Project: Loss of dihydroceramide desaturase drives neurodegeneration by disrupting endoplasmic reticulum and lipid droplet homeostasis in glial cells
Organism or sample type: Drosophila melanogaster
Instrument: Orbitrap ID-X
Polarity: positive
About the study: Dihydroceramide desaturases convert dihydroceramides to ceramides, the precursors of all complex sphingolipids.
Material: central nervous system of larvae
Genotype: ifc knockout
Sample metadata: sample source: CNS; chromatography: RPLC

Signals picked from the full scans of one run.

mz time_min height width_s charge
539.366 3.00 1.8e5 5 2
704.516 3.02 3.1e4 29 -
1016.672 3.03 2.1e5 5 1
766.495 3.03 1.6e5 5 1
898.573 3.06 4.6e4 5 1
660.489 3.06 4.3e4 15 1
509.356 3.06 4.1e4 3 2
398.327 3.07 9.0e4 6 -
1000.678 3.07 8.1e4 3 1
616.463 3.07 5.3e4 13 1
750.500 3.07 4.9e4 4 1
708.518 3.07 3.9e4 7 2
606.421 3.07 3.3e4 6 1
486.827 3.07 3.2e4 5 2
686.505 3.07 3.1e4 8 2
706.474 3.09 8.3e4 6 1
854.547 3.09 6.5e4 6 1
956.651 3.12 1.2e5 4 1
810.521 3.12 1.1e5 6 -
540.411 3.12 6.9e4 7 1
464.814 3.12 6.8e4 5 2
639.372 3.12 5.3e4 5 1
562.395 3.12 4.7e4 6 1
949.549 3.12 4.1e4 3 1
487.343 3.12 3.2e4 4 2
567.364 3.13 1.6e5 4 1
406.855 3.13 4.8e4 3 -
452.277 3.14 4.2e4 5 -
889.549 3.15 4.3e4 4 -
452.317 3.17 4.5e4 5 2
595.345 3.17 8.2e4 5 1
572.437 3.17 7.1e4 10 -
905.523 3.17 6.0e4 5 1
518.369 3.17 5.5e4 5 1
611.319 3.17 4.1e4 4 1
528.411 3.18 1.0e5 9 1
442.801 3.18 7.2e4 5 2
844.579 3.18 3.1e4 5 -
551.319 3.20 1.9e5 4 1
494.324 3.20 1.5e5 5 1
861.497 3.20 1.4e5 4 1
845.523 3.20 1.2e5 5 1
567.293 3.20 7.3e4 5 1
531.408 3.20 4.5e4 3 -
305.168 3.20 4.2e4 4 -
429.301 3.20 4.1e4 2 -
867.579 3.20 4.0e4 4 -
502.374 3.20 3.4e4 6 1
474.343 3.21 5.1e4 4 1
750.500 3.21 3.5e4 6 -
818.474 3.22 1.1e5 4 1
508.296 3.22 9.5e4 4 -
823.552 3.22 6.5e4 4 -
910.646 3.22 3.9e4 4 -
801.497 3.24 2.1e5 4 1
484.385 3.24 9.9e4 8 1
866.620 3.24 6.0e4 4 1
468.390 3.24 5.9e4 9 -
572.416 3.24 4.5e4 4 1
523.267 3.24 4.0e4 5 -
852.604 3.24 3.9e4 5 1
458.348 3.24 3.2e4 5 1
528.390 3.25 7.1e4 4 -
464.270 3.25 4.4e4 4 -
512.416 3.26 4.6e4 10 -
514.374 3.26 3.7e4 4 -
463.267 3.28 1.7e5 6 -
808.578 3.28 5.9e4 5 1
577.817 3.28 3.7e4 9 -
753.552 3.28 3.0e4 6 -
603.793 3.31 1.4e5 7 1
822.593 3.31 1.0e5 5 1
810.686 3.31 1.0e5 2 1
271.917 3.31 9.2e4 3 -
779.526 3.31 8.2e4 5 -
419.240 3.31 7.9e4 4 1
273.955 3.31 6.5e4 5 -
424.363 3.31 5.8e4 8 -
625.774 3.31 5.6e4 9 1
579.815 3.31 4.3e4 2 -
423.857 3.31 4.3e4 5 -
464.884 3.31 3.6e4 3 -
676.756 3.31 3.6e4 3 -
753.478 3.31 3.1e4 4 -
778.567 3.31 1.8e5 4 1
440.358 3.31 9.9e4 8 1
764.551 3.31 9.7e4 4 1
198.953 3.31 8.1e4 87 -
484.363 3.31 7.4e4 4 1
573.957 3.31 5.5e4 47 -
792.583 3.31 4.6e4 3 -
691.463 3.31 4.2e4 2 1
375.214 3.31 3.9e4 4 -
836.755 3.31 3.5e4 2 -
340.894 3.31 3.5e4 2 -
722.505 3.31 3.3e4 5 1
977.702 3.31 3.2e4 2 -
578.873 3.31 3.1e4 2 -
470.348 3.32 4.5e4 4 1
735.500 3.33 1.6e5 4 -
370.259 3.33 9.6e4 3 1
406.855 3.33 6.4e4 4 -
709.522 3.33 4.9e4 4 -
440.337 3.33 4.4e4 3 -
428.837 3.33 3.0e4 7 -
396.332 3.35 4.2e4 7 -
267.172 3.35 3.9e4 5 -
452.277 3.35 1.3e5 6 1
198.953 3.36 7.6e4 2 -
647.436 3.38 1.3e5 3 -
665.493 3.38 1.1e5 3 -
748.557 3.38 9.5e4 3 1
721.528 3.38 8.3e4 3 -
678.478 3.38 8.2e4 3 -
738.039 3.38 3.8e4 2 -
620.462 3.39 4.8e4 2 -
621.469 3.40 9.6e4 5 -
644.367 3.40 3.4e4 6 -
555.293 3.40 3.3e4 5 -
664.420 3.41 1.1e5 4 -
527.055 3.41 4.7e4 2 -
715.527 3.41 3.5e4 2 -
705.491 3.41 3.4e4 3 -
720.526 3.42 1.9e5 5 -
704.531 3.42 1.9e5 2 1
380.337 3.42 1.4e5 2 -
634.452 3.42 8.0e4 6 -
716.028 3.42 7.9e4 2 -
528.389 3.42 6.1e4 1 -
530.347 3.42 5.2e4 2 -
574.867 3.42 5.0e4 4 -
228.196 3.42 4.5e4 3 -
384.347 3.43 7.4e4 4 -
531.408 3.44 1.3e5 3 -
1166.701 3.44 4.8e4 3 -
661.464 3.44 3.5e4 3 -
603.411 3.45 2.1e5 3 1
946.773 3.45 2.0e5 3 -
1100.754 3.45 1.6e5 3 -
792.791 3.45 1.5e5 2 -
968.754 3.45 1.2e5 2 -
771.903 3.45 8.4e4 1 -
462.845 3.45 8.1e4 2 -
1254.736 3.45 6.5e4 2 -
990.735 3.45 6.4e4 2 -
1160.683 3.45 6.2e4 2 -
1167.794 3.45 5.0e4 3 -
204.089 3.45 4.9e4 3 -
1116.722 3.45 4.6e4 2 -
692.522 3.45 4.2e4 2 -
456.837 3.45 4.1e4 2 -
643.364 3.45 4.1e4 6 -
1188.681 3.45 4.0e4 2 -
1153.666 3.45 3.9e4 2 -
219.018 3.45 3.3e4 3 -
362.876 3.45 3.3e4 2 -
258.279 3.45 3.1e4 6 -
239.967 3.45 3.1e4 3 -
214.927 3.45 3.1e4 2 -
576.434 3.45 1.4e5 7 -
764.792 3.45 1.3e5 10 -
397.993 3.45 8.5e4 12 -
962.739 3.45 7.5e4 10 -
984.721 3.45 7.0e4 3 -
1123.830 3.45 6.4e4 4 -
1320.682 3.45 6.0e4 3 -
408.893 3.45 5.5e4 6 -
434.855 3.45 5.5e4 3 -
750.830 3.45 4.7e4 2 -
456.828 3.45 4.1e4 9 -
552.886 3.45 3.0e4 3 -
531.408 3.48 7.0e4 2 -
449.811 3.48 6.3e4 3 -
918.774 3.48 3.8e4 3 -
349.998 3.48 3.0e4 5 -
1078.772 3.49 1.7e5 2 -
947.867 3.49 1.5e5 2 -
198.953 3.49 1.3e5 7 -
1122.736 3.49 1.2e5 3 -
465.904 3.49 1.1e5 3 -
273.955 3.49 1.1e5 2 -
1276.718 3.49 1.1e5 2 -
607.451 3.49 9.5e4 7 -
1298.699 3.49 9.0e4 2 -
422.873 3.49 8.7e4 2 -
810.686 3.49 8.6e4 3 -
808.756 3.49 7.7e4 2 -
694.779 3.49 7.5e4 3 -
282.906 3.49 7.4e4 3 -
925.885 3.49 7.3e4 3 -
423.857 3.49 7.1e4 2 -
590.426 3.49 6.3e4 6 -
599.338 3.49 6.0e4 5 -
1166.701 3.49 5.9e4 2 -
1336.648 3.49 5.8e4 2 -
832.668 3.49 5.6e4 2 -
412.873 3.49 5.5e4 2 -
550.869 3.49 5.5e4 2 -
203.081 3.49 5.3e4 3 -
1342.662 3.49 5.1e4 2 -
1167.796 3.49 4.9e4 3 -
572.851 3.49 4.9e4 2 -
1452.680 3.49 4.8e4 5 -
749.831 3.49 4.7e4 2 -
1299.793 3.49 4.5e4 3 -
447.259 3.49 4.5e4 3 -
573.868 3.49 4.3e4 3 -
446.873 3.49 4.2e4 3 -
392.916 3.49 4.1e4 3 -
408.855 3.49 3.9e4 3 -
594.832 3.49 3.4e4 2 -
447.858 3.49 3.3e4 3 -
227.175 3.49 3.3e4 3 -
1182.665 3.49 3.2e4 2 -
632.473 3.49 1.4e5 6 -
427.829 3.50 1.1e5 3 -
779.756 3.50 8.5e4 3 -
273.918 3.50 4.2e4 3 -
264.899 3.50 3.6e4 3 -
430.837 3.50 3.4e4 3 -
274.976 3.50 3.4e4 3 -
219.018 3.50 3.2e4 2 -
271.917 3.50 8.8e4 3 -
406.854 3.50 6.1e4 3 -
576.460 3.51 4.2e4 5 -
478.293 3.51 3.1e4 3 -
603.422 3.52 1.5e5 6 -
576.376 3.52 9.4e4 5 -
660.505 3.52 7.4e4 6 -
633.476 3.52 6.6e4 8 -
583.372 3.52 6.3e4 6 -
576.452 3.52 5.7e4 5 -
742.810 3.54 1.1e5 2 -
786.774 3.54 1.1e5 4 -
1276.718 3.54 1.1e5 2 -
273.955 3.54 8.9e4 2 -
423.857 3.54 7.8e4 3 -
749.921 3.54 7.1e4 6 -
431.909 3.54 6.9e4 2 -
625.775 3.54 6.1e4 4 -
396.887 3.54 5.6e4 3 -
955.720 3.54 5.5e4 3 -
1496.646 3.54 5.4e4 2 -
1452.681 3.54 5.4e4 2 -
830.738 3.54 4.4e4 2 -
406.280 3.54 4.1e4 3 -
705.866 3.54 3.4e4 2 -
727.849 3.54 3.2e4 3 -
533.407 3.54 1.2e5 2 -
403.233 3.54 7.3e4 3 -
573.411 3.54 4.5e4 4 -
546.400 3.55 1.3e5 3 -
1116.719 3.55 8.1e4 3 -
801.738 3.55 7.5e4 3 -
293.899 3.55 3.3e4 5 -
405.847 3.56 2.2e5 4 1
603.793 3.56 2.1e5 1 -
757.774 3.56 1.8e5 3 -
203.086 3.56 1.7e5 3 -
880.827 3.56 1.7e5 4 -
1144.718 3.56 1.1e5 3 -
1166.699 3.56 8.3e4 3 -
1320.681 3.56 7.3e4 3 -
1474.664 3.56 6.8e4 3 -
933.738 3.56 6.7e4 3 -
969.849 3.56 6.3e4 3 -
1138.703 3.56 6.0e4 2 -
1145.812 3.56 5.8e4 3 -
1314.667 3.56 5.4e4 3 -
1101.848 3.56 4.2e4 3 -
616.177 3.56 4.1e4 4 -
654.774 3.56 4.1e4 4 -
1131.683 3.56 4.0e4 3 -
224.906 3.56 3.7e4 3 -
598.453 3.56 6.9e4 6 -
574.432 3.57 3.1e4 3 -
399.251 3.57 3.5e4 5 -
281.295 3.59 2.1e5 6 -
453.221 3.59 7.3e4 2 -
725.467 3.59 5.5e4 2 -
424.364 3.59 3.3e4 2 -
836.594 3.59 3.2e4 3 -
502.374 3.60 1.6e5 4 -
515.369 3.60 1.3e5 5 -
489.382 3.60 1.0e5 4 -
359.207 3.60 9.5e4 5 1
562.394 3.60 4.9e4 6 -
531.408 3.61 1.8e5 2 -
1056.791 3.61 9.8e4 2 -
753.519 3.61 8.9e4 2 -
415.212 3.61 8.5e4 2 -
796.542 3.61 7.4e4 2 -
550.870 3.61 4.9e4 4 -
354.940 3.61 4.6e4 4 -
376.893 3.61 4.0e4 5 -
1292.685 3.61 3.5e4 2 -
1109.703 3.61 3.5e4 3 -
1358.626 3.61 3.3e4 2 -
1167.793 3.61 3.3e4 4 -
519.398 3.63 1.6e5 5 1
503.378 3.63 5.7e4 4 -
488.324 3.63 5.1e4 5 -
511.286 3.63 4.6e4 5 -
530.405 3.63 4.3e4 4 -
282.298 3.63 4.1e4 5 -
529.384 3.63 4.0e4 5 -
1321.777 3.63 3.8e4 2 -
488.305 3.63 3.3e4 2 -
204.089 3.63 3.2e4 3 -
488.409 3.63 3.4e4 4 -
514.374 3.63 3.2e4 5 -
488.383 3.64 2.0e5 4 -
573.456 3.64 9.9e4 5 1
516.366 3.64 8.4e4 2 -
546.427 3.64 3.3e4 4 -
472.383 3.65 1.7e5 3 1
444.302 3.65 4.1e4 4 -
518.369 3.65 3.2e4 4 -
444.366 3.65 3.1e4 5 -
588.828 3.68 2.1e5 7 -
757.774 3.68 1.9e5 2 -
1100.754 3.68 1.3e5 2 -
198.953 3.68 1.2e5 115 -
947.867 3.68 1.1e5 2 -
940.757 3.68 1.0e5 2 -
779.756 3.68 9.4e4 2 -
406.855 3.68 8.7e4 2 -
408.893 3.68 8.7e4 2 -
271.917 3.68 8.5e4 2 -
962.738 3.68 8.3e4 2 -
1276.718 3.68 8.1e4 2 -
810.686 3.68 8.0e4 2 -
955.720 3.68 7.3e4 2 -
933.739 3.68 7.3e4 2 -
353.939 3.68 6.2e4 2 -
577.816 3.68 6.0e4 2 -
423.857 3.68 5.6e4 2 -
990.735 3.68 5.3e4 2 -
446.873 3.68 5.1e4 2 -
749.831 3.68 5.0e4 2 1
574.867 3.68 4.9e4 2 -
428.837 3.68 4.7e4 2 -
573.866 3.68 4.6e4 2 -
977.702 3.68 4.4e4 2 -
464.884 3.68 4.2e4 3 -
579.815 3.68 4.1e4 4 -
986.650 3.68 4.0e4 2 -
578.873 3.68 4.0e4 2 -
1452.682 3.68 3.9e4 2 -
1006.703 3.68 3.8e4 2 -
204.089 3.68 3.8e4 2 -
1131.684 3.68 3.8e4 2 -
1314.666 3.68 3.7e4 2 -
1474.664 3.68 3.6e4 2 -
312.944 3.68 3.6e4 2 -
202.925 3.68 3.5e4 2 -
1109.701 3.68 3.4e4 2 -
793.885 3.68 3.4e4 2 -
418.869 3.68 3.4e4 2 -
584.818 3.68 3.3e4 4 -
485.358 3.68 5.1e4 3 -
458.348 3.69 2.2e5 2 1
471.343 3.69 1.1e5 2 -
531.408 3.69 1.0e5 2 -
648.468 3.69 9.4e4 2 -
752.515 3.69 9.2e4 2 -
277.216 3.69 8.9e4 5 -
486.379 3.69 8.4e4 3 1
233.190 3.69 7.5e4 6 -
698.424 3.69 7.0e4 2 -
597.340 3.69 6.7e4 2 -
486.343 3.69 5.3e4 2 -
748.542 3.69 4.9e4 2 -
796.541 3.69 4.4e4 1 -
718.535 3.69 4.2e4 2 -
530.432 3.69 4.1e4 2 -
744.453 3.69 3.9e4 2 -
880.620 3.69 3.9e4 2 -
445.350 3.69 3.3e4 4 -
724.967 3.69 3.1e4 3 2
400.289 3.71 4.6e4 2 -
421.235 3.74 1.4e5 4 1
586.453 3.74 9.1e4 8 -
427.316 3.74 7.7e4 4 -
414.321 3.74 7.3e4 6 1
478.293 3.74 5.8e4 4 1
441.332 3.74 5.8e4 4 -
442.353 3.74 4.9e4 4 1
1145.812 3.74 4.9e4 2 -
630.479 3.74 4.8e4 8 -
222.029 3.74 4.5e4 112 -
551.885 3.74 3.9e4 2 -
426.322 3.74 3.5e4 9 -
736.484 3.74 3.3e4 3 -
339.253 3.76 7.0e4 5 -
524.298 3.76 5.9e4 6 1
654.398 3.77 4.8e4 6 1
361.235 3.78 1.4e5 6 1
382.295 3.78 4.5e4 6 -
377.209 3.78 4.1e4 5 -
